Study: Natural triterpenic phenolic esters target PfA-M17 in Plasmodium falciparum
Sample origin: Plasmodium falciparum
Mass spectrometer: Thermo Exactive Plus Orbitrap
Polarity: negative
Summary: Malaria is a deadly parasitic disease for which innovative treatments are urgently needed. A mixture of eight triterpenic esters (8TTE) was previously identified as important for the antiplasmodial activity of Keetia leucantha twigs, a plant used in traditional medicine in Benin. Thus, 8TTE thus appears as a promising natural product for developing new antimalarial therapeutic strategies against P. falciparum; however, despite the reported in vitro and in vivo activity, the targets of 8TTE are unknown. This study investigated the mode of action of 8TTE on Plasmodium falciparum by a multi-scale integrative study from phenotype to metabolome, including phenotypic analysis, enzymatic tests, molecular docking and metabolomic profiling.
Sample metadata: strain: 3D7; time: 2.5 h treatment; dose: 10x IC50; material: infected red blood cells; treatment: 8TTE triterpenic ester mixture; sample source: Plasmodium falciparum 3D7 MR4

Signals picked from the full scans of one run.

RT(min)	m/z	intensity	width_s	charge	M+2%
13.23	408.107	5.3e5	6	1	-
13.24	218.139	3.1e6	3	-	-
13.24	260.149	7.5e5	31	1	-
13.25	192.095	4.2e6	5	-	-
13.25	129.019	3.6e6	4	1	-
13.25	265.082	2.0e6	5	1	-
13.27	173.081	4.1e6	15	-	-
13.27	191.019	2.3e6	2	-	-
13.27	219.087	6.6e5	27	-	-
13.27	364.081	6.3e5	6	1	-
13.27	473.133	6.0e5	6	1	-
13.27	191.088	5.5e5	5	-	-
13.27	376.042	5.2e5	6	1	-
13.31	191.020	3.7e6	3	-	-
13.31	382.099	2.8e6	6	1	-
13.31	316.150	9.1e5	5	1	-
13.31	387.322	5.3e5	14	1	-
13.32	172.097	1.1e6	31	-	-
13.32	289.217	6.3e5	13	1	64
13.34	135.012	8.3e5	5	-	-
13.34	280.131	7.7e5	24	-	-
13.34	310.199	5.1e5	12	1	-
13.35	161.081	4.8e6	6	-	-
13.35	290.214	2.9e6	15	1	-
13.35	156.102	7.2e5	32	-	-
13.36	244.154	2.7e6	14	1	-
13.36	332.207	6.1e5	26	1	-
13.37	161.081	4.9e6	6	1	-
13.37	190.054	3.8e6	5	-	-
13.37	205.035	9.6e5	6	1	-
13.39	141.017	3.5e6	4	-	-
13.40	218.139	3.0e6	9	-	-
13.41	246.061	9.6e5	2	-	-
13.42	402.010	5.3e6	6	1	2
13.42	173.009	1.4e6	4	-	-
13.43	275.016	3.3e6	2	-	-
13.43	218.139	3.0e6	2	-	-
13.43	304.176	1.5e6	31	-	-
13.43	443.123	6.7e5	6	-	-
13.43	111.008	5.1e5	8	-	-
13.44	242.212	2.7e6	14	-	-
13.45	217.015	5.5e5	10	-	-
13.47	143.071	4.4e6	5	1	-
13.48	115.003	3.3e6	5	1	-
13.48	218.139	3.2e6	3	-	-
13.48	231.014	7.4e5	4	1	-
13.48	128.017	5.4e5	6	-	-
13.49	386.015	7.2e5	5	1	-
13.49	141.055	5.8e5	9	1	-
13.49	129.055	5.1e5	13	-	-
13.50	143.071	4.5e6	5	1	-
13.51	141.016	3.3e6	8	-	-
13.52	173.081	3.1e6	4	-	-
13.52	274.165	1.7e6	26	-	-
13.52	429.019	7.5e5	6	1	-
13.52	288.181	5.9e5	34	-	-
13.55	435.118	1.1e6	5	1	-
13.56	232.155	4.4e6	9	1	-
13.56	230.175	2.1e6	23	1	-
13.56	443.123	7.1e5	5	1	-
13.57	131.071	2.9e6	3	1	-
13.57	399.009	1.4e6	5	1	-
13.57	228.160	6.6e5	13	1	-
13.57	191.015	5.3e5	5	-	-
13.58	248.023	1.4e6	5	1	5
13.58	138.970	8.1e5	3	-	-
13.59	604.068	4.4e6	4	1	-
13.59	368.998	4.0e6	3	1	3
13.59	131.071	2.8e6	7	1	-
13.59	678.983	6.5e5	3	-	-
13.60	202.035	1.7e6	2	1	-
13.60	524.980	1.5e6	2	1	-
13.60	751.038	9.2e5	3	1	-
13.60	461.009	6.4e5	4	-	-
13.60	905.041	5.9e5	3	-	-
13.61	274.980	4.6e6	3	1	3
13.61	308.977	1.2e6	3	-	-
13.61	377.084	9.4e5	5	1	-
13.61	377.011	7.2e5	3	1	-
13.62	741.010	4.6e6	3	1	7
13.62	202.035	2.7e6	3	1	-
13.62	544.962	6.6e5	3	-	-
13.63	690.914	1.8e6	4	1	6
13.63	290.967	1.4e6	5	1	-
13.63	210.981	1.1e6	5	-	-
13.63	916.973	8.5e5	5	1	-
13.63	450.980	6.8e5	4	-	-
13.64	184.989	1.2e6	3	-	-
13.64	186.989	1.2e6	5	-	-
13.64	712.875	1.0e6	4	-	-
13.64	184.981	1.0e6	5	-	-
13.64	546.941	7.0e5	3	-	-
13.64	526.860	5.7e5	3	-	-
13.65	232.045	5.4e6	2	-	-
13.65	536.912	5.1e6	5	1	4
13.65	782.036	1.1e6	6	1	13
13.66	127.585	2.3e6	4	-	-
13.66	302.532	1.4e6	6	2	-
13.66	184.980	9.0e5	3	-	-
13.66	174.627	6.8e5	3	-	-
13.66	466.930	6.0e5	6	-	-
13.67	374.877	8.4e5	9	-	-
13.67	350.738	5.2e5	9	-	-
13.68	159.066	1.2e6	6	-	-
13.69	614.864	3.7e6	9	1	-
13.69	200.952	1.9e6	6	-	-
13.69	201.412	1.2e6	13	-	-
13.69	855.403	8.3e5	6	1	-
13.69	703.348	8.1e5	7	-	-
13.69	767.422	5.6e5	5	-	-
13.70	358.905	2.2e6	9	-	-
13.70	966.791	1.4e6	6	1	-
13.70	827.373	1.2e6	7	1	-
13.70	943.385	1.0e6	6	-	-
13.70	739.391	9.3e5	9	1	-
13.70	915.354	9.1e5	6	1	-
13.70	579.794	8.1e5	14	-	-
13.70	534.869	7.9e5	8	-	-
13.70	791.329	7.5e5	6	2	-
13.70	127.585	2.3e6	6	-	-
13.70	986.401	1.2e6	5	-	-
13.70	919.032	6.7e5	6	1	-
13.70	199.956	5.8e5	10	-	-
13.70	204.998	5.4e5	7	-	-
13.70	615.366	5.3e5	6	2	-
13.71	810.438	1.4e6	6	-	-
13.71	651.409	7.9e5	8	-	-
13.71	224.023	7.1e5	5	-	-
13.71	898.920	6.4e5	5	-	-
13.71	189.076	5.7e5	7	-	-
13.71	729.302	5.4e5	9	-	-
13.72	742.066	3.5e6	7	1	8
13.72	898.419	1.6e6	5	1	-
13.72	553.339	8.0e5	10	-	-
13.72	465.357	7.0e5	10	-	-
13.72	641.320	5.2e5	10	-	-
13.72	133.014	5.2e5	35	-	-
13.73	918.029	2.2e6	6	-	-
13.73	344.954	2.1e6	4	-	-
13.73	232.154	1.7e6	8	-	-
13.74	168.990	3.2e6	5	-	-
13.74	350.928	2.3e6	10	-	-
13.74	496.941	9.7e5	6	-	-
13.74	259.056	8.4e5	5	1	-
13.74	209.058	6.5e5	11	-	-
13.74	302.044	6.4e5	12	1	-
13.74	156.942	5.3e5	9	-	-
13.75	350.910	2.1e6	9	-	-
13.75	268.131	1.3e6	17	-	-
13.76	649.996	1.4e6	6	1	-
13.76	154.998	1.2e6	3	-	-
13.76	348.972	9.7e5	6	1	-
13.76	156.949	6.4e5	6	-	-
13.77	289.067	1.5e6	6	1	-
13.77	320.977	1.2e6	6	1	-
13.78	161.081	5.5e5	3	-	-
13.78	156.943	5.1e5	7	-	-
13.79	176.960	3.8e6	17	-	-
13.79	111.008	2.1e6	7	1	-
13.79	403.831	1.9e6	29	-	-
13.79	228.051	1.3e6	6	1	-
13.79	129.019	8.8e5	5	-	-
13.80	422.025	8.5e5	6	-	-
13.80	440.131	6.5e5	5	1	-
13.81	173.081	5.5e6	2	-	-
13.82	232.155	2.8e6	10	-	-
13.82	200.952	9.2e5	41	-	-
13.82	174.961	8.6e5	14	-	-
13.83	663.084	8.0e5	6	1	-
13.84	174.973	7.2e5	3	-	-
13.85	228.196	2.1e6	55	-	-
13.85	159.066	2.0e6	8	1	-
13.85	304.078	9.5e5	5	1	-
13.85	317.098	7.7e5	4	1	-
13.85	480.041	7.5e5	5	1	-
13.85	141.016	6.3e5	7	-	-
13.86	338.988	3.4e6	6	1	-
13.86	442.016	3.2e6	5	1	2
13.86	578.957	2.6e6	5	1	4
13.86	514.951	1.8e6	6	-	-
13.86	617.979	1.1e6	5	1	-
13.86	754.920	6.1e5	5	1	-
13.87	414.043	5.5e5	3	1	-
13.89	334.957	2.1e6	4	1	-
13.89	340.990	7.3e5	6	1	-
13.89	342.938	3.6e6	6	1	3
13.89	111.081	7.4e5	2	-	-
13.89	518.901	7.3e5	6	-	-
13.89	174.940	5.5e5	2	-	-
13.90	174.960	2.7e6	11	-	-
13.90	528.862	5.7e5	7	-	-
13.91	176.935	2.2e6	6	-	-
13.91	176.925	1.6e6	5	-	-
13.91	352.899	1.2e6	7	-	-
13.91	145.086	1.1e6	3	-	-
13.92	624.850	1.9e6	6	-	-
13.92	140.967	1.8e6	5	-	-
13.92	370.890	1.3e6	4	-	-
13.92	155.071	1.0e6	10	-	-
13.93	341.063	6.2e5	5	1	-
13.94	270.976	6.7e5	7	-	-
13.95	131.071	1.9e6	5	-	-
13.95	273.072	1.1e6	10	1	-
13.95	203.055	7.1e5	6	1	-
13.97	347.170	2.2e6	5	1	-
13.97	387.034	5.3e5	5	-	-
13.98	136.076	8.9e5	14	-	-
13.99	131.071	2.2e6	5	1	-
13.99	558.063	6.6e5	6	1	-
13.99	289.067	6.4e5	6	1	-
13.99	174.939	5.7e5	3	-	-
13.99	208.061	5.6e5	6	1	-
13.99	299.233	5.4e5	13	-	-
14.00	218.139	2.9e6	3	-	-
14.01	141.055	1.1e6	6	1	-
14.02	274.056	6.2e5	5	-	-
14.03	111.081	4.4e6	7	-	-
14.03	175.096	3.3e6	2	-	-
14.03	401.050	1.2e6	5	1	-
14.04	372.901	1.1e6	13	-	-
14.04	479.046	9.1e5	5	1	-
14.04	548.865	8.2e5	11	-	-
14.05	218.139	3.3e6	4	1	-
14.05	196.975	8.9e5	5	-	-
14.05	350.928	6.1e5	10	-	-
14.07	303.082	3.7e6	6	1	2
14.08	156.074	4.2e6	6	1	-
14.08	174.952	1.9e6	4	-	-
14.08	282.207	9.7e5	8	1	-
14.09	111.081	5.1e6	6	1	-
14.09	302.233	4.2e6	9	1	-
14.09	218.139	3.6e6	24	-	-
14.10	422.086	5.3e6	5	1	4
14.10	415.353	5.0e6	11	1	-
14.10	161.081	2.7e6	7	1	-
14.10	391.309	1.6e6	10	1	30
14.10	598.050	1.2e6	5	1	-
14.10	273.108	5.3e5	5	-	-
14.14	777.948	1.4e6	6	1	-
14.14	628.914	7.8e5	6	1	-
14.15	452.951	3.2e6	6	1	4
14.15	704.016	6.1e5	4	1	-
14.15	853.049	5.8e5	4	1	-
14.16	248.023	1.9e6	5	1	5
14.18	111.081	3.4e6	3	-	-
14.18	355.259	2.4e6	10	1	-
14.19	232.155	3.4e6	4	-	-
14.19	143.034	2.4e6	2	-	-
14.19	158.118	1.6e6	32	-	-
14.20	401.014	1.4e6	6	1	-
14.20	378.097	1.3e6	5	1	-
14.22	268.191	6.7e5	11	-	-
14.24	260.149	1.3e6	22	1	-
14.24	303.083	9.4e5	5	-	-
14.24	377.134	6.0e5	6	1	-
14.25	232.155	5.2e6	7	-	-
14.25	246.170	7.0e5	47	1	-
14.25	200.129	6.3e5	11	1	-
14.26	345.239	1.7e6	20	1	-
14.27	196.938	1.2e6	72	-	-
14.30	481.008	9.0e5	5	1	-
14.31	182.988	3.1e6	6	-	-
14.34	182.988	3.6e6	2	-	-
14.34	226.996	1.1e6	5	-	-
14.34	272.222	8.6e5	8	-	-
14.35	233.029	5.7e5	5	-	-
14.36	410.026	8.8e5	5	1	-
14.37	191.092	4.9e6	6	-	-
14.37	341.038	2.2e6	5	1	-
14.37	158.082	8.4e5	6	1	-
14.38	286.238	3.8e6	4	1	-
14.38	304.176	2.4e6	10	1	-
14.38	280.131	9.1e5	12	1	-
14.38	243.009	6.5e5	24	-	-
14.38	112.985	5.5e5	29	-	-
14.39	233.102	1.8e6	80	-	-
14.40	224.056	5.5e5	5	-	-
14.41	191.019	4.7e6	8	-	-
14.41	182.988	3.9e6	6	-	-
14.41	215.176	1.0e6	12	1	-
14.41	212.980	5.5e5	5	-	-
14.41	362.616	5.4e5	5	-	-
14.43	284.222	1.5e6	8	1	-
14.44	172.098	2.5e6	3	-	-
14.44	457.602	8.6e5	6	2	-
14.44	464.097	5.1e5	6	1	-
14.47	462.066	5.8e5	5	1	-
14.48	191.092	4.9e6	12	-	-
14.48	172.098	4.1e6	5	1	-
14.48	127.076	1.2e6	37	1	-
14.48	329.280	1.2e6	14	1	-
14.49	129.055	2.2e6	6	1	-
14.49	306.047	1.2e6	2	-	-
14.49	401.337	1.0e6	14	1	-
14.49	212.129	5.8e5	19	1	-
14.52	217.071	2.8e6	2	-	-
14.52	496.025	1.1e6	6	1	-
14.52	302.051	1.1e6	6	1	-
14.55	344.243	6.8e5	25	1	-
14.56	481.008	1.1e6	5	1	5
14.56	170.118	8.3e5	59	1	-
14.56	217.071	5.0e6	5	1	1
14.56	141.016	2.5e6	29	-	-
14.57	224.056	1.1e6	5	1	-
14.58	169.048	7.6e5	48	1	-
14.58	331.259	7.3e5	8	1	-
14.59	369.589	1.2e6	5	2	-
14.59	256.227	6.8e5	8	1	-
14.60	268.131	2.6e6	5	-	-
14.61	157.086	2.6e6	3	-	-
14.61	292.176	9.7e5	13	-	-
14.62	174.952	8.4e5	3	-	-
14.62	187.061	6.9e5	6	1	-
14.63	159.102	2.4e6	5	-	-
14.65	233.158	1.7e6	13	1	-
14.65	270.128	8.7e5	10	-	-
14.65	264.136	7.5e5	16	1	-
14.65	270.985	5.5e5	5	-	-
14.66	156.102	4.8e6	14	-	-
14.66	121.029	3.4e6	2	-	-
14.69	160.105	2.6e6	2	-	-
14.69	143.071	2.2e6	8	1	-
14.71	208.134	1.6e6	8	1	-
14.72	214.181	3.3e6	4	-	-
14.72	390.249	5.3e5	6	1	-
14.73	191.092	3.5e6	6	-	-
14.73	139.076	8.0e5	6	1	-
14.75	392.264	1.7e6	7	-	-
14.76	244.155	1.1e6	44	-	-
14.76	343.098	7.1e5	7	1	-
14.76	317.196	5.7e5	6	1	-
14.77	165.019	2.0e6	2	-	-
14.77	404.264	1.1e6	6	1	-
14.77	333.191	7.8e5	8	1	-
14.77	327.197	7.3e5	5	1	-
14.77	138.019	5.3e5	6	-	-
14.79	203.109	1.2e6	9	1	37
14.79	241.105	8.7e5	7	1	-
14.79	388.269	6.4e5	22	-	-
14.80	450.081	9.1e5	6	1	-
14.81	173.081	3.3e6	10	-	-
14.82	214.181	3.2e6	17	-	-
14.83	286.238	2.9e6	7	1	-
14.83	111.081	2.9e6	3	-	-
14.84	315.180	5.5e5	6	1	-
14.85	191.092	3.4e6	5	-	-
14.85	305.196	9.3e5	7	1	-
14.85	343.259	8.9e5	17	-	-
14.87	187.097	1.9e6	14	1	12
14.87	145.089	6.1e5	4	1	48
14.88	232.155	3.6e6	4	-	-
14.88	282.207	3.6e6	3	1	1
14.88	173.081	3.6e6	4	-	-
14.88	191.019	2.7e6	4	-	-
14.88	156.102	2.1e6	4	-	-
14.88	144.066	9.6e5	2	-	-
14.88	291.180	5.4e5	5	1	-
14.90	191.092	3.4e6	8	-	-
14.90	374.254	7.4e5	13	1	-
14.90	258.097	6.0e5	5	1	-
14.91	304.552	2.6e6	7	2	-
14.92	156.102	3.0e6	2	-	-
14.93	610.111	4.7e6	6	1	8
14.94	345.275	3.3e6	9	1	2
14.94	143.071	2.5e6	7	1	19
14.94	247.118	8.4e5	6	1	-
14.94	198.113	5.5e5	46	-	-
14.96	232.155	5.0e6	5	-	-
14.96	333.191	8.4e5	7	1	-
14.96	359.124	7.8e5	5	1	-
14.97	279.106	8.5e5	8	-	-
14.98	347.170	3.0e6	5	1	-
14.98	406.243	1.7e6	8	1	-
14.98	238.071	5.6e5	6	-	-
14.99	402.249	3.4e6	7	1	2
15.00	316.212	1.3e6	12	1	-
15.01	232.155	5.2e6	6	-	-
15.01	156.946	2.8e6	9	-	-
15.01	300.181	6.5e5	20	-	-
15.01	329.244	5.5e5	28	-	-
15.02	173.085	9.1e5	8	-	-
15.03	225.113	2.0e6	6	1	-
15.03	242.212	1.1e6	10	1	-
15.04	188.092	2.8e6	7	1	-
15.04	226.144	2.1e6	7	1	-
15.05	657.939	3.6e6	6	1	4
15.05	402.010	3.4e6	6	1	2
15.05	217.071	2.3e6	2	-	-
15.05	264.136	2.0e6	16	1	32
15.05	286.165	9.8e5	8	1	21
15.05	240.484	8.7e5	6	-	-
15.05	503.958	8.4e5	5	1	-
15.06	337.034	6.4e5	7	1	-
15.07	354.983	1.1e6	4	-	-
15.08	217.071	4.6e6	5	1	-
15.08	264.950	1.1e6	2	-	-
15.08	362.602	7.4e5	5	2	-
15.08	354.922	5.6e5	6	-	-
15.09	396.993	1.1e6	5	1	-
15.09	243.171	6.3e5	15	-	-
